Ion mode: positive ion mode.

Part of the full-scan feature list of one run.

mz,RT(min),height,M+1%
106.906,16.78,8.9e1,-
190.954,16.78,4.3e1,-
102.075,16.79,7.3e1,-
651.275,16.82,5.3e1,-
655.277,16.84,5.1e1,-
738.507,16.88,1.7e2,56
559.435,16.88,1.1e2,38
589.472,16.91,8.6e1,-
610.185,16.91,5.2e1,-
698.443,16.93,1.4e2,47
739.472,16.93,1.0e2,-
658.416,16.93,8.2e1,-
760.439,16.93,7.1e1,-
621.271,16.93,7.0e1,-
659.404,16.93,4.6e1,-
541.384,16.94,1.6e2,34
767.528,16.94,8.4e1,-
778.537,16.95,1.1e2,-
747.500,16.95,1.1e2,57
461.320,16.95,9.5e1,-
857.408,16.95,6.1e1,-
584.438,16.95,4.4e1,-
729.489,16.95,1.2e2,54
337.268,16.95,6.0e1,-
515.366,16.95,5.1e1,52
469.274,16.95,5.0e1,-
826.533,16.96,1.2e2,55
621.263,16.96,7.2e1,-
848.573,16.97,1.4e2,53
834.567,16.97,1.4e2,56
847.558,16.97,9.4e1,-
832.565,16.98,6.1e1,-
475.333,16.98,5.2e1,-
1084.826,17.00,1.0e2,-
233.187,17.00,5.8e1,-
836.554,17.00,4.4e1,-
856.400,17.01,1.7e2,-
789.519,17.01,1.0e2,-
926.578,17.01,4.2e1,78
340.347,17.01,1.3e2,-
